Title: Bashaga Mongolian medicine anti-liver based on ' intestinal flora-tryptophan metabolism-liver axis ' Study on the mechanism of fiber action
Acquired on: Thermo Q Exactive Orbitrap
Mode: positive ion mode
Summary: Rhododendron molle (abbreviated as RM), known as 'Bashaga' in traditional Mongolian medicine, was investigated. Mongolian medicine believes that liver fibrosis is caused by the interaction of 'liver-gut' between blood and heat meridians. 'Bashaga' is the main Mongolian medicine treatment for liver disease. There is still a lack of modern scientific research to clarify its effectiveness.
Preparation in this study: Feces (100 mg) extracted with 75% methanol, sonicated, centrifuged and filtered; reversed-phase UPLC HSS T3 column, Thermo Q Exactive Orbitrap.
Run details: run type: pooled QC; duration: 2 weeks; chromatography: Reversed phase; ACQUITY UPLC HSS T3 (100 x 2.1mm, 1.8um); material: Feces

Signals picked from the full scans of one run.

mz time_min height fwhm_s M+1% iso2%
243.2109 5.74 2.2e5 13 - -
165.1277 5.74 1.9e5 13 - -
647.3246 5.74 1.8e5 13 - -
197.1539 5.74 1.8e5 13 - -
153.1276 5.74 1.5e5 11 - -
441.3730 5.77 1.4e6 9 30 -
313.2738 5.77 1.2e6 20 22 -
489.2312 5.77 7.6e5 9 - -
423.3623 5.77 7.5e5 11 27 -
407.3312 5.77 6.8e5 11 24 -
317.2478 5.77 4.1e5 13 - -
311.6984 5.77 2.3e5 9 - -
330.3004 5.81 1.6e6 11 21 -
443.3524 5.81 1.4e6 11 29 -
441.3369 5.81 7.2e5 26 31 -
189.1640 5.81 4.8e5 13 - -
333.1674 5.81 4.4e5 9 - -
237.1124 5.81 3.7e5 9 - -
207.1746 5.81 2.6e5 15 - -
439.3210 5.85 1.9e6 9 31 -
375.2899 5.85 1.5e6 11 34 -
716.3699 5.85 8.9e5 13 37 -
466.3357 5.85 8.7e5 13 23 -
339.2681 5.85 7.7e5 15 28 -
304.3002 5.85 5.0e5 11 - -
554.2810 5.85 4.8e5 17 - -
410.2176 5.85 4.7e5 9 - -
177.1640 5.85 4.2e5 11 - -
255.1228 5.85 4.1e5 9 - -
209.1175 5.85 4.1e5 9 - -
426.4054 5.85 3.4e5 11 - -
239.1433 5.85 1.8e5 13 - -
219.1382 5.85 1.5e5 13 - -
485.2888 5.88 9.5e5 26 - -
408.2513 5.88 7.5e5 13 - -
335.2582 5.88 4.4e5 9 - -
721.3256 5.88 3.7e5 13 - -
261.1076 5.88 2.8e5 9 - -
669.4914 5.92 1.4e6 9 40 -
647.5092 5.92 1.2e6 17 49 -
448.2437 5.92 1.1e6 11 - -
285.2425 5.92 6.5e5 11 - -
415.3210 5.92 4.9e5 35 28 -
401.2325 5.92 4.4e5 9 - -
804.4586 5.92 4.2e5 11 - -
411.3612 5.92 2.7e5 26 - -
809.4133 5.92 2.4e5 13 - -
256.2999 5.92 1.8e5 17 - -
519.3134 5.92 1.7e5 24 - -
296.2952 5.92 1.5e5 13 - -
483.3088 5.92 1.5e5 13 - -
528.3172 5.95 5.7e5 19 - -
459.3472 5.95 5.5e5 11 - -
598.3377 5.95 2.8e5 13 - -
186.9565 5.95 1.6e5 130 - -
309.2578 5.99 1.9e6 6 - -
575.4896 5.99 1.3e6 11 29 -
468.3087 5.99 1.1e6 6 - -
505.4116 5.99 1.1e6 11 - -
407.3025 5.99 1.1e6 6 - -
266.2844 5.99 9.1e5 9 27 -
337.2525 5.99 9.0e5 9 - -
414.2156 5.99 6.7e5 15 - -
270.2793 5.99 5.4e5 13 - -
449.3353 5.99 4.9e5 9 - -
344.3163 5.99 4.7e5 9 - -
200.2276 5.99 4.1e5 43 - -
487.3419 5.99 3.9e5 11 - -
573.3180 5.99 3.6e5 17 - -
449.3491 5.99 2.8e5 9 - -
191.1068 5.99 1.9e5 13 - -
327.2685 5.99 1.8e5 11 - -
457.3679 6.03 1.7e6 9 31 -
421.3465 6.03 1.4e6 11 30 -
358.2953 6.03 1.3e6 9 - -
582.3427 6.03 9.6e5 11 - -
438.2620 6.03 7.8e5 9 - -
146.0603 6.03 6.4e5 11 - -
616.4266 6.03 5.9e5 13 31 -
370.2954 6.03 5.2e5 9 - -
427.3562 6.03 4.2e5 17 - -
192.0656 6.03 3.3e5 9 - -
328.3211 6.03 3.0e5 9 - -
351.2532 6.03 2.6e5 13 - -
381.3155 6.03 2.5e5 9 - -
215.1797 6.03 2.2e5 11 - -
409.3430 6.06 2.3e6 11 23 -
305.2113 6.06 5.6e5 6 - -
162.0552 6.06 5.1e5 15 - -
389.3162 6.06 4.6e5 6 - -
208.0606 6.06 3.6e5 15 - -
200.2299 6.06 3.0e5 15 - -
311.2216 6.06 2.7e5 28 - -
164.0671 6.06 2.3e5 111 - -
245.1902 6.06 2.0e5 13 - -
323.2219 6.10 2.0e6 9 22 -
299.2582 6.10 1.9e6 9 24 -
453.1676 6.10 1.8e6 6 - -
281.1385 6.10 1.8e6 6 - -
135.0807 6.10 1.7e6 11 - -
346.3317 6.10 9.1e5 6 18 -
295.1180 6.10 5.9e5 6 - -
502.2803 6.10 5.9e5 6 - -
397.2010 6.10 5.6e5 6 - -
533.2934 6.10 5.5e5 9 - -
200.2470 6.10 3.6e5 43 - -
107.0860 6.10 2.6e5 11 - -
133.0650 6.10 2.1e5 15 - -
181.1226 6.10 1.9e5 17 - -
518.3248 6.13 3.6e5 11 34 -
347.2217 6.13 2.4e5 9 - -
353.2687 6.13 2.3e5 19 - -
331.3402 6.13 2.2e5 9 - -
469.3312 6.17 3.8e5 13 - -
473.3630 6.17 3.3e5 15 37 -
323.2580 6.17 2.1e5 15 - -
371.2583 6.21 1.9e6 9 24 -
389.2688 6.21 1.3e6 9 25 -
122.5475 6.21 1.2e6 145 - -
374.3630 6.21 5.6e5 9 - -
448.3248 6.21 3.8e5 13 - -
144.0657 6.21 3.1e5 11 - -
584.4315 6.21 2.8e5 9 - -
131.5338 6.24 1.6e6 100 - -
390.3215 6.24 1.1e6 15 - -
295.1907 6.24 6.4e5 9 - -
630.4058 6.24 5.8e5 13 29 -
335.2195 6.24 5.2e5 13 - -
598.3070 6.24 3.6e5 9 - -
268.3002 6.24 2.3e5 11 - -
449.3268 6.24 2.2e5 11 - -
700.4113 6.24 2.0e5 41 - -
339.2894 6.24 1.9e5 13 - -
130.1542 6.24 1.6e5 67 - -
403.2475 6.24 1.6e5 13 - -
279.2321 6.28 2.3e6 11 19 -
337.2352 6.28 2.0e6 11 16 -
455.3523 6.28 8.6e5 17 - -
437.3417 6.28 4.5e5 17 26 -
410.2671 6.28 3.7e5 13 - -
424.3425 6.28 3.2e5 13 - -
440.3223 6.28 2.3e5 11 - -
281.2953 6.28 2.2e5 9 - -
225.1486 6.28 2.2e5 17 - -
333.2050 6.28 1.9e5 13 - -
483.3448 6.31 1.6e6 7 23 -
407.3309 6.31 1.3e6 15 37 -
367.3000 6.31 1.2e6 7 27 -
461.3635 6.31 1.2e6 7 - -
235.1331 6.31 8.1e5 11 - -
612.3228 6.31 6.5e5 13 36 -
251.1644 6.31 6.2e5 11 - -
774.4117 6.31 6.1e5 13 41 -
547.2724 6.31 5.6e5 9 - -
405.3117 6.31 4.6e5 13 - -
456.3556 6.31 4.5e5 11 - -
779.3671 6.31 3.5e5 13 - -
445.2778 6.31 3.4e5 11 - -
399.2897 6.31 2.6e5 9 - -
617.2780 6.31 1.7e5 22 - -
233.1539 6.35 6.0e5 9 - -
247.1696 6.35 5.0e5 9 - -
187.1483 6.35 4.5e5 9 - -
377.3203 6.35 3.9e5 11 - -
173.1328 6.35 2.8e5 13 - -
466.3319 6.35 1.7e5 13 - -
265.1800 6.35 1.6e5 13 - -
181.0650 6.35 1.5e5 9 - -
177.1640 6.39 1.3e6 13 15 -
473.3264 6.39 1.1e6 9 33 -
413.3418 6.39 6.4e5 13 42 -
494.3246 6.39 6.1e5 15 32 -
105.0340 6.39 5.7e5 9 - -
395.3314 6.39 2.9e5 17 - -
219.1381 6.39 2.2e5 28 - -
327.2531 6.39 1.7e5 9 - -
385.3426 6.42 1.2e6 7 - -
356.3524 6.42 7.4e5 9 24 -
249.1851 6.42 6.3e5 11 - -
311.6984 6.42 5.5e5 13 - -
112.5202 6.42 4.8e5 24 - -
463.3424 6.42 4.0e5 15 - -
514.3180 6.42 3.8e5 13 - -
358.3318 6.42 3.7e5 9 - -
401.3421 6.42 2.8e5 17 - -
320.6849 6.42 2.8e5 13 - -
468.2597 6.42 2.5e5 13 - -
231.1747 6.42 2.4e5 20 - -
441.3729 6.42 2.1e5 33 - -
586.3360 6.42 1.4e5 11 - -
230.0636 6.46 8.2e5 9 - -
353.2480 6.46 1.5e5 11 - -
328.3212 6.50 1.4e6 11 21 -
310.3106 6.50 1.0e6 9 - -
631.3591 6.50 4.7e5 30 43 -
400.3789 6.50 3.4e5 9 - -
411.2897 6.50 2.3e5 13 - -
586.3589 6.50 1.9e5 20 - -
299.2583 6.53 2.2e6 11 20 -
879.5470 6.53 1.3e6 11 41 -
268.1153 6.53 1.0e6 11 20 -
219.1746 6.53 5.6e5 35 - -
110.0680 6.53 3.7e5 11 - -
494.1975 6.53 3.6e5 9 - -
391.3363 6.53 3.2e5 9 - -
289.6288 6.53 2.8e5 15 - -
492.1818 6.53 2.3e5 15 - -
288.6287 6.53 2.3e5 17 - -
270.1133 6.53 2.2e5 13 - -
268.2635 6.53 1.7e5 9 - -
131.9745 6.53 1.4e5 17 - -
462.2594 6.57 2.1e6 11 24 -
326.3784 6.57 1.8e6 9 17 -
445.3683 6.57 1.2e6 7 36 -
251.1281 6.57 7.8e5 9 - -
260.1293 6.57 5.3e5 11 - -
516.4420 6.57 5.1e5 9 - -
269.1154 6.57 3.0e5 11 - -
233.1903 6.57 2.6e5 9 - -
280.6423 6.57 2.4e5 11 - -
537.2242 6.57 1.9e5 11 - -
265.1802 6.57 1.8e5 15 - -
309.2427 6.57 1.6e5 22 - -
393.2617 6.60 1.4e6 11 - -
325.2377 6.60 1.4e6 9 - -
551.3599 6.60 4.4e5 7 - -
261.2216 6.60 4.1e5 17 - -
277.1803 6.60 4.1e5 13 - -
307.2270 6.60 3.8e5 15 - -
427.2078 6.60 3.6e5 9 - -
616.3464 6.60 3.6e5 7 - -
200.2473 6.60 3.5e5 9 - -
151.0355 6.60 2.8e5 15 - -
148.1334 6.60 2.5e5 13 - -
335.2580 6.60 2.5e5 9 - -
674.4688 6.60 2.3e5 11 - -
136.0620 6.60 2.0e5 13 - -
515.2977 6.60 1.9e5 9 - -
131.1627 6.64 2.4e6 72 - -
439.3576 6.64 2.1e6 13 33 -
109.0229 6.64 1.4e6 9 - -
300.3264 6.64 1.1e6 11 22 -
260.0744 6.64 9.9e5 9 - -
455.3160 6.64 6.9e5 13 33 -
141.9588 6.64 6.6e5 9 - -
337.2373 6.64 6.6e5 11 - -
201.9760 6.64 4.5e5 80 - -
199.9757 6.64 4.0e5 9 - -
110.5192 6.64 3.0e5 9 - -
203.9714 6.64 2.1e5 15 - -
205.0173 6.64 1.9e5 17 - -
130.1643 6.64 1.6e5 63 - -
130.5219 6.64 1.6e5 39 - -
174.1491 6.64 1.5e5 15 - -
482.3246 6.68 1.2e6 9 - -
415.1885 6.68 7.5e5 13 - -
421.3470 6.68 6.4e5 13 27 -
427.2851 6.68 2.3e5 11 - -
319.2270 6.68 2.1e5 11 - -
333.2052 6.68 1.5e5 11 - -
544.3407 6.71 1.2e6 9 38 -
431.3161 6.71 4.8e5 13 - -
591.3351 6.71 4.6e5 15 - -
656.3487 6.71 3.7e5 11 - -
495.3088 6.71 3.4e5 22 - -
437.1706 6.71 3.1e5 9 - -
517.3510 6.71 2.4e5 24 - -
469.3317 6.71 2.0e5 9 - -
487.3418 6.71 1.6e5 30 - -
475.3420 6.71 1.6e5 33 - -
477.2987 6.71 1.5e5 30 - -
397.3469 6.71 1.5e5 59 - -
582.3429 6.75 2.2e6 9 37 -
423.3261 6.75 1.8e6 17 31 -
488.2463 6.75 1.5e6 9 32 100
189.1640 6.75 1.5e6 11 - -
357.3024 6.75 1.4e6 9 - -
175.1484 6.75 1.3e6 11 - -
275.2009 6.75 1.2e6 11 - -
411.3589 6.75 1.1e6 9 29 -
316.3214 6.75 1.1e6 9 - -
330.3369 6.75 9.9e5 11 - -
459.3473 6.75 9.9e5 9 28 -
201.1640 6.75 9.1e5 11 - -
436.2826 6.75 8.7e5 9 27 -
149.1327 6.75 8.2e5 11 - -
665.4602 6.75 7.9e5 11 - -
177.1641 6.75 7.9e5 9 - -
263.2009 6.75 7.2e5 13 - -
502.2936 6.75 6.9e5 6 - -
415.3210 6.75 6.4e5 26 27 -
832.4538 6.75 6.4e5 13 45 -
424.2827 6.75 6.0e5 9 38 -
688.4474 6.75 5.9e5 13 - -
170.0967 6.75 5.5e5 9 - -
528.2641 6.75 5.3e5 9 - -
663.4444 6.75 4.5e5 11 - -
395.3310 6.75 4.5e5 13 - -
398.2418 6.75 4.4e5 22 - -
529.2498 6.75 4.3e5 9 - -
311.2218 6.75 3.9e5 13 - -
513.3197 6.75 3.8e5 24 - -
453.3368 6.75 3.2e5 22 - -
223.1696 6.75 3.0e5 9 - -
237.1851 6.75 2.9e5 13 - -
302.1858 6.75 2.7e5 15 - -
471.3104 6.75 2.2e5 28 - -
233.1540 6.75 2.2e5 13 - -
449.2881 6.75 2.1e5 24 - -
661.4058 6.75 2.1e5 33 - -
671.3682 6.75 2.0e5 24 - -
501.3562 6.75 1.9e5 13 - -
341.3052 6.75 1.8e5 26 - -
477.3200 6.75 1.7e5 6 - -
175.1121 6.75 1.7e5 26 - -
758.4527 6.75 1.6e5 28 - -
153.0913 6.75 1.4e5 57 - -
600.3585 6.79 2.4e6 13 34 -
192.0657 6.79 1.8e6 9 - -
195.1383 6.79 1.6e6 9 - -
257.1539 6.79 1.4e6 9 - -
229.1953 6.79 1.4e6 9 - -
221.1539 6.79 1.3e6 9 - -
469.2931 6.79 1.3e6 22 - -
318.0984 6.79 1.1e6 9 - -
247.1696 6.79 1.1e6 9 - -
291.1956 6.79 1.0e6 9 - -
203.1797 6.79 1.0e6 9 - -
135.1171 6.79 9.8e5 9 - -
261.1852 6.79 9.3e5 9 - -
207.1383 6.79 8.7e5 9 - -
161.1327 6.79 8.5e5 9 - -
147.1170 6.79 8.5e5 9 - -
239.1433 6.79 8.1e5 9 - -
309.2061 6.79 7.8e5 11 - -
133.1015 6.79 7.6e5 9 - -
564.3326 6.79 7.6e5 9 41 -
529.2724 6.79 7.5e5 9 - -
181.1225 6.79 6.9e5 9 - -
248.1487 6.79 5.9e5 13 - -
301.2164 6.79 5.6e5 11 - -
119.0860 6.79 5.5e5 9 - -
492.2412 6.79 5.4e5 9 - -
159.1171 6.79 5.2e5 9 - -
121.1016 6.79 5.0e5 9 - -
249.1850 6.79 5.0e5 11 - -
163.1483 6.79 4.7e5 11 - -
837.4089 6.79 4.7e5 17 - -
187.1484 6.79 4.5e5 9 - -
200.2280 6.79 4.0e5 24 - -
145.1015 6.79 3.8e5 11 - -
131.0858 6.79 3.6e5 9 - -
167.1069 6.79 3.5e5 9 - -
546.3225 6.79 3.5e5 9 - -
675.3206 6.79 3.5e5 11 - -
273.1851 6.79 3.5e5 9 - -
174.0553 6.79 3.3e5 11 - -
573.3177 6.79 3.1e5 28 41 -
513.3560 6.79 3.1e5 17 - -
109.1017 6.79 3.0e5 11 - -
173.1328 6.79 3.0e5 17 - -
165.0913 6.79 3.0e5 15 - -
107.0861 6.79 2.9e5 13 - -
105.0704 6.79 2.8e5 13 - -
193.1227 6.79 2.7e5 13 - -
603.3650 6.79 2.5e5 17 - -
472.2745 6.79 2.4e5 9 - -
217.1954 6.79 2.4e5 26 - -
289.2166 6.79 2.3e5 15 - -
163.1119 6.79 2.1e5 13 - -
437.3266 6.79 1.9e5 17 - -
485.3258 6.79 1.4e5 30 - -
568.3405 6.82 4.0e5 17 - -
371.2407 6.82 3.8e5 11 - -
408.3112 6.86 2.2e6 7 26 -
351.2533 6.86 2.1e6 19 25 -
337.2528 6.86 1.7e6 9 - -
542.3219 6.86 1.7e6 9 31 -
413.2670 6.86 6.2e5 7 - -
335.2197 6.86 6.2e5 13 - -
358.3317 6.86 4.6e5 9 - -
331.2481 6.86 4.5e5 9 - -
279.6472 6.86 4.2e5 9 - -
471.3472 6.86 3.2e5 28 - -
605.3122 6.86 3.2e5 9 - -
313.2375 6.86 2.8e5 20 - -
263.1645 6.89 1.9e6 9 - -
110.5223 6.89 1.6e6 9 - -
409.3470 6.89 1.5e6 9 31 -
277.2166 6.89 1.4e6 17 19 -
109.0229 6.89 1.2e6 9 - -
426.3583 6.89 9.0e5 13 - -
287.6333 6.89 6.6e5 9 - -
281.2479 6.89 5.1e5 15 - -
263.2372 6.89 2.6e5 35 - -
180.9901 6.89 2.3e5 17 - -
245.1540 6.89 1.9e5 13 - -
409.2955 6.89 1.9e5 30 - -
179.9858 6.89 1.5e5 17 - -
441.3734 6.93 1.3e6 9 33 -
